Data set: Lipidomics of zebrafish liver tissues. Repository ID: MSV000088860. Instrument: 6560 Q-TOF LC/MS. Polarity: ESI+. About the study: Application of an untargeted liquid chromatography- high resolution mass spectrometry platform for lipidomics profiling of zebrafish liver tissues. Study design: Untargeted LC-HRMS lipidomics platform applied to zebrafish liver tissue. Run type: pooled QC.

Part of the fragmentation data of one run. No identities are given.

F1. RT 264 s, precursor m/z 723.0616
```text
60.0811 ; intensité 96.0
173.1544 ; intensité 45.8
298.3444 ; intensité 66.0
361.9812 ; intensité 40.5
407.2968 ; intensité 95.0
514.0665 ; intensité 53.0
563.3174 ; intensité 86.4
644.4913 ; intensité 30.9
723.0549 ; intensité 100.0
```

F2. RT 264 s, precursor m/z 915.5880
```text
284.2677 ; intensité 100.0
547.2366 ; intensité 18.3
668.4438 ; intensité 16.8
696.7974 ; intensité 69.5
733.4532 ; intensité 16.8
761.5005 ; intensité 37.5
765.2042 ; intensité 21.2
785.3260 ; intensité 16.1
```

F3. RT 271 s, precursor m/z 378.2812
```text
67.0509 ; intensité 23.7
71.0833 ; intensité 39.1
85.0995 ; intensité 100.0
87.0780 ; intensité 30.7
89.0588 ; intensité 81.8
97.1013 ; intensité 3.8
125.1340 ; intensité 22.2
133.0849 ; intensité 34.2
151.0976 ; intensité 16.3
265.0257 ; intensité 21.6
361.3312 ; intensité 16.0
```

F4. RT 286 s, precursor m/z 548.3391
```text
109.0267 ; intensité 20.6
133.0881 ; intensité 100.0
212.1356 ; intensité 27.9
244.9899 ; intensité 28.2
```

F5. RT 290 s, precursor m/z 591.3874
```text
104.1050 ; intensité 9.5
165.0870 ; intensité 28.4
412.2081 ; intensité 8.3
416.0353 ; intensité 15.3
426.2071 ; intensité 6.7
429.3181 ; intensité 5.3
489.4179 ; intensité 29.0
591.3876 ; intensité 100.0
```

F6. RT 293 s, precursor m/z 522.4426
```text
207.0299 ; intensité 24.8
223.0617 ; intensité 19.8
244.1261 ; intensité 29.5
281.0508 ; intensité 50.4
282.0472 ; intensité 19.7
295.7036 ; intensité 24.3
311.2923 ; intensité 100.0
341.0161 ; intensité 14.0
504.0990 ; intensité 30.4
```

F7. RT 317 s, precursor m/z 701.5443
```text
133.0853 ; intensité 76.5
184.0704 ; intensité 100.0
297.0802 ; intensité 65.8
340.3457 ; intensité 16.5
395.1526 ; intensité 20.4
429.2497 ; intensité 40.4
491.0278 ; intensité 31.8
537.4012 ; intensité 34.5
657.4445 ; intensité 17.1
```

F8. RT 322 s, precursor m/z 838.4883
```text
86.0936 ; intensité 11.5
148.0653 ; intensité 8.0
184.0744 ; intensité 100.0
357.0663 ; intensité 16.2
371.1027 ; intensité 20.4
372.1032 ; intensité 6.6
424.2022 ; intensité 18.4
433.0585 ; intensité 10.7
474.9987 ; intensité 8.1
476.9941 ; intensité 33.1
492.0534 ; intensité 4.2
559.0833 ; intensité 40.1
565.0735 ; intensité 7.2
655.4080 ; intensité 12.6
779.3991 ; intensité 8.2
779.4667 ; intensité 14.5
787.1194 ; intensité 7.6
838.4799 ; intensité 51.2
```

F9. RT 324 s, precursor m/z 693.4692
```text
117.0714 ; intensité 100.0
184.0702 ; intensité 63.0
307.2551 ; intensité 72.1
600.0943 ; intensité 49.9
634.1710 ; intensité 78.2
661.4474 ; intensité 39.9
663.4410 ; intensité 59.1
```

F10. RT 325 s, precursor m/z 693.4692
```text
149.1328 ; intensité 100.0
461.2602 ; intensité 62.0
534.2222 ; intensité 80.8
```

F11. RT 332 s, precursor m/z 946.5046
```text
864.4928 ; intensité 100.0
865.4948 ; intensité 29.2
```

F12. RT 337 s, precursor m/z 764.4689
```text
86.0942 ; intensité 2.7
164.9295 ; intensité 6.4
184.0716 ; intensité 100.0
223.0642 ; intensité 40.9
297.0800 ; intensité 15.8
355.0646 ; intensité 7.7
490.0492 ; intensité 7.2
491.0544 ; intensité 6.9
534.9781 ; intensité 8.3
575.4980 ; intensité 13.3
649.5178 ; intensité 7.3
705.3823 ; intensité 7.4
```
